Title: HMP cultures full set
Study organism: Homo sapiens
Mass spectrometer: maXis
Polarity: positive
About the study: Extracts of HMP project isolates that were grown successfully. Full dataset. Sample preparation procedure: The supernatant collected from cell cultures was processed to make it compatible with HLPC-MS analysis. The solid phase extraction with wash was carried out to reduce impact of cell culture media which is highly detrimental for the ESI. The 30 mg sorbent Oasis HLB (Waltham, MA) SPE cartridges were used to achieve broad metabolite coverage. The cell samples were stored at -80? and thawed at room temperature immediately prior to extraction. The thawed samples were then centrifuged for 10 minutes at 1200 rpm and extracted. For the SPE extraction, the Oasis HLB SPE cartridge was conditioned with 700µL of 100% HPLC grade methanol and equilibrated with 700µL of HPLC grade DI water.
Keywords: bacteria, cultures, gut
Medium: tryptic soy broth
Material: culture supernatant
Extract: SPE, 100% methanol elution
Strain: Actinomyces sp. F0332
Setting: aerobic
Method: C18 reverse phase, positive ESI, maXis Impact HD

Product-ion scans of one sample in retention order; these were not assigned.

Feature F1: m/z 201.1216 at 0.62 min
201.1209 999
86.0889 628
173.1277 508
128.1009 67
156.0981 65
105.0661 62
183.1149 62
155.1163 59
87.0932 47
126.0857 46
140.0913 46
174.1256 40
120.0761 34
173.1007 33

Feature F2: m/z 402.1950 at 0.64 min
84.0730 999
332.1444 400
102.0484 380
148.0572 340
235.0880 306
393.1942 297
84.0370 224
130.0409 208
344.1470 206
258.1306 192
240.1322 174
375.6780 172
116.0652 154
374.1733 139

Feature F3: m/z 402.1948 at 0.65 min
148.0556 999
84.0738 994
235.0920 697
102.0488 477
130.0441 419
393.1899 387
129.0962 382
332.1469 313
373.1661 246
85.0759 217
185.0914 217
84.0395 209
187.0999 193
355.1982 193

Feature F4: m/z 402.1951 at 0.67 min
84.0729 999
148.0571 944
235.0893 508
129.0985 479
102.0475 449
217.1101 332
245.0811 311
314.1295 311
187.1074 277
86.0878 273
355.1585 243
285.1563 231
314.6702 227
237.0920 218

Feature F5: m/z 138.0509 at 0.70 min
138.0488 999
94.0589 101
120.0362 94
121.0582 84
121.0665 79
95.0414 44
77.0302 36
117.9441 29
80.0190 24
95.0602 24

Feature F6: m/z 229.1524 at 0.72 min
229.1523 999
211.1053 266
116.0638 253
86.0883 242
169.0918 76
141.0956 70
113.1033 29
183.1454 29
117.0687 28
124.0688 19
85.0312 18
155.0880 17
181.1000 17
84.0770 17

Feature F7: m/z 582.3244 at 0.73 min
582.3237 999
129.0962 348
215.1360 98
84.0726 75
368.1914 67
240.1330 44
84.0359 22
129.0616 22
465.2435 21
351.1678 19
343.2359 18
130.0992 17
195.1070 14
369.1937 14

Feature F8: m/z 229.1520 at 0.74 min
229.1512 999
86.0885 652
116.0628 519
211.1032 328
141.0943 124
113.1000 86
190.0602 75
132.0927 74
181.0944 71
181.9431 64
124.0687 57
139.1161 57
163.9338 53
129.1003 52

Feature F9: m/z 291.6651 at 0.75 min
129.0967 999
84.0367 681
260.1486 632
215.1376 417
120.0749 322
240.1311 300
84.0733 295
118.0806 229
129.0589 226
191.1148 225
283.1534 169
261.1493 149
130.1005 138
219.1100 138

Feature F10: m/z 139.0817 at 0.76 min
139.0818 999
121.0699 321
109.0680 127
96.0610 37
122.0753 30
94.0588 22
95.0523 19
111.0469 18
108.0598 15
137.0284 13
80.0624 12
110.0805 11
128.0178 10
130.0599 10

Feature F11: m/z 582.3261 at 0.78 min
582.3251 999
129.0962 459
215.1369 138
84.0723 92
129.0606 72
240.1340 68
368.1916 44
216.1418 26
343.2359 26
222.1247 20
239.1491 18
180.0756 16
167.0782 15
225.1239 15

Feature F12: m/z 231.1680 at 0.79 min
86.0885 999
231.1678 232
213.0868 130
87.0899 129
185.1621 60
212.1154 37
118.0807 31
118.1556 31
111.0440 29
183.1264 29
133.0522 28
194.1214 26
205.0086 26
114.9581 25
